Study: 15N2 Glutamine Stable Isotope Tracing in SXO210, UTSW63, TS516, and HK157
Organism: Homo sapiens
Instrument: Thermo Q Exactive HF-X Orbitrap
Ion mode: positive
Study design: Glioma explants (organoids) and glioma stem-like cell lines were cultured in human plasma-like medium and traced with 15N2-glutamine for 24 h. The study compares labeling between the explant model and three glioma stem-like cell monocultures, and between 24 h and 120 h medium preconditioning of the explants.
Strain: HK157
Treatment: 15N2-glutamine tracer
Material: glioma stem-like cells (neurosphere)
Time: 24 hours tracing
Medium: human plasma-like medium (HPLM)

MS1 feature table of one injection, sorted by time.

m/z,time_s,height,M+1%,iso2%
275.025,613,2.2e4,-,-
202.068,613,2.1e4,-,-
78.955,615,3.0e5,-,-
230.933,615,2.6e4,-,-
109.101,615,2.3e4,-,-
205.154,616,9.0e4,-,-
390.875,616,6.7e4,-,-
184.919,616,5.4e4,-,-
98.918,616,4.5e4,-,-
314.917,616,2.9e4,-,-
518.898,616,2.5e4,-,-
121.101,616,2.2e4,-,-
319.876,616,2.2e4,-,-
136.061,617,1.8e5,-,-
304.898,617,8.7e4,-,-
452.879,617,6.8e4,-,-
468.852,617,6.4e4,20,-
146.925,617,4.0e4,-,-
257.967,617,2.4e4,-,-
412.888,617,2.4e4,-,-
396.914,617,2.2e4,-,-
374.902,618,8.5e4,13,-
90.074,618,5.3e4,-,-
158.165,619,2.4e4,-,-
311.133,619,2.2e4,-,-
258.662,619,2.2e4,-,-
80.954,619,2.1e4,-,-
122.106,620,7.1e4,-,-
252.048,620,2.9e4,-,-
311.944,620,2.8e4,-,-
276.961,620,2.3e4,-,-
365.034,622,3.1e5,11,-
371.042,622,1.7e5,-,-
387.016,622,1.6e5,-,-
408.997,622,5.0e4,-,-
538.165,622,4.1e4,-,-
393.024,622,3.6e4,-,-
207.158,622,2.3e4,-,-
136.061,623,1.7e5,-,-
287.086,623,6.8e4,-,-
172.922,623,5.8e4,-,-
102.127,623,5.8e4,-,-
381.008,623,5.7e4,-,-
402.990,623,5.5e4,-,-
156.948,623,5.4e4,-,-
338.340,623,3.8e4,-,-
188.896,623,3.1e4,-,-
298.993,623,3.1e4,-,-
107.085,623,2.8e4,-,-
194.153,623,2.6e4,-,-
564.994,623,2.5e4,-,-
285.068,624,1.8e5,-,-
102.055,624,1.2e5,-,-
265.111,624,1.1e5,-,-
403.130,624,7.7e4,-,-
631.167,624,7.7e4,-,-
469.009,624,7.7e4,-,-
484.983,624,7.1e4,-,-
207.017,624,6.2e4,-,-
158.153,624,5.1e4,-,-
88.039,624,4.0e4,-,-
134.966,624,3.2e4,-,-
166.086,624,3.0e4,-,-
447.027,625,2.0e5,-,-
463.000,625,1.5e5,-,-
184.073,625,1.2e5,-,-
226.179,625,5.1e4,-,-
363.149,625,3.5e4,-,-
341.016,625,3.4e4,-,-
217.081,625,3.3e4,-,-
197.052,625,2.3e4,-,-
356.075,626,1.2e5,-,-
214.090,626,9.2e4,-,-
249.071,626,8.3e4,-,-
582.949,626,6.7e4,-,-
224.837,626,6.5e4,-,-
450.992,626,6.1e4,-,-
172.975,626,5.2e4,-,-
566.975,626,4.6e4,-,-
472.974,626,4.4e4,-,-
276.195,626,4.4e4,-,-
271.053,626,3.9e4,-,-
606.082,626,3.9e4,-,-
300.860,626,2.9e4,-,-
232.065,626,2.7e4,-,-
94.065,626,2.2e4,-,-
210.133,627,2.6e5,-,-
294.834,627,2.5e5,-,-
398.809,627,2.4e5,-,-
174.886,627,2.2e5,-,-
147.076,627,1.6e5,-,-
414.783,627,1.6e5,-,-
300.842,627,1.6e5,-,-
382.835,627,1.4e5,-,-
316.816,627,1.1e5,-,-
205.081,627,1.1e5,-,-
114.054,627,9.7e4,-,-
183.964,627,9.2e4,-,-
220.915,627,9.2e4,-,-
247.092,627,9.0e4,-,-
